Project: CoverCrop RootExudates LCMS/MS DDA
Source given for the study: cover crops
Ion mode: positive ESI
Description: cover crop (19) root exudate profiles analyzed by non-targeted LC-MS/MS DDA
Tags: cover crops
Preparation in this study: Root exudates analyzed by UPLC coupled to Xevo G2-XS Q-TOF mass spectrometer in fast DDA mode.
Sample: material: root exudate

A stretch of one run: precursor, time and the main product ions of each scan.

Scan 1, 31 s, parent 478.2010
<mz>112.1156 115.0442 115.0619 138.0595 214.1448 215.1487 287.0269 316.2073 330.0813 346.1930</mz>
<rel_int>8.4 5.5 5.5 5.6 100.0 9.5 4.5 5.7 7.0 8.4</rel_int>

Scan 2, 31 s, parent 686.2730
<mz>175.0580 179.0484 214.1475 232.1544 232.1633 478.2464 496.2423 565.9702 668.2728 669.2841</mz>
<rel_int>5.1 4.3 39.3 8.4 18.5 4.6 4.2 7.6 100.0 33.9</rel_int>

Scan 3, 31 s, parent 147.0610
<mz>78.0341 79.0521 80.0463 91.0485 106.0645 106.0718 107.0625 107.0715 131.0631 147.0627</mz>
<rel_int>4.4 14.2 5.1 7.0 100.0 19.4 7.0 11.9 14.5 6.2</rel_int>

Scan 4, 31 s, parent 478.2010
<mz>115.0380 174.0744 211.0652 214.1454 215.1443 232.1524 233.0222 324.1081 330.0777 346.1923</mz>
<rel_int>4.7 3.8 3.5 100.0 7.2 3.6 5.4 7.3 8.0 18.1</rel_int>

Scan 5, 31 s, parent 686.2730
<mz>139.0468 214.1427 214.1534 232.1535 364.2057 460.2378 668.2758 669.2501 669.2851 686.2833</mz>
<rel_int>5.9 17.4 8.2 33.5 10.4 9.5 100.0 8.9 37.5 60.9</rel_int>

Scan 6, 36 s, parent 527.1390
<mz>132.0703 138.0539 145.0446 175.0829 295.9742 365.1141 395.1050 437.9627 444.0169 474.2020</mz>
<rel_int>33.9 33.9 32.3 38.7 32.3 62.9 100.0 33.9 43.6 51.6</rel_int>

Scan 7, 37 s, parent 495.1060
<mz>214.1460 215.1493 232.1611 305.0865 345.0733 380.0991 435.1073 435.1334 436.1205 478.2292</mz>
<rel_int>100.0 8.9 15.1 33.8 16.2 8.7 13.8 8.1 10.4 65.7</rel_int>

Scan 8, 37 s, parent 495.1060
<mz>114.0973 115.0406 214.1376 214.1484 232.1548 305.0881 306.0933 435.1136 478.2093 478.2307</mz>
<rel_int>20.0 22.4 61.7 86.9 27.1 100.0 29.4 20.9 23.4 77.4</rel_int>

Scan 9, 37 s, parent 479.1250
<mz>203.0087 215.0670 279.8477 288.0923 324.0066 330.0730 345.0211 377.1045 419.1035 436.1533</mz>
<rel_int>74.1 70.4 81.5 100.0 48.2 66.7 48.2 68.5 77.8 55.5</rel_int>

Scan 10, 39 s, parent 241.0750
<mz>110.0470 110.9762 115.0403 121.0570 127.0741 153.0876 162.0237 188.9981 223.1039 223.1832</mz>
<rel_int>4.9 6.4 6.2 5.2 100.0 11.0 5.6 5.2 9.0 10.3</rel_int>

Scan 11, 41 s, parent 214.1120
<mz>55.0546 72.0447 72.0488 83.0880 85.0280 85.0359 98.1000 114.0548 132.0665 196.1341</mz>
<rel_int>19.0 48.5 19.4 100.0 94.0 19.6 23.6 93.4 80.0 10.4</rel_int>

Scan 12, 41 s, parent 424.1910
<mz>145.0486 178.1249 189.0058 228.1631 229.0105 244.1560 245.1576 280.0480 406.2108 407.2050</mz>
<rel_int>3.3 3.7 3.6 3.8 5.1 100.0 15.2 3.3 24.5 3.8</rel_int>
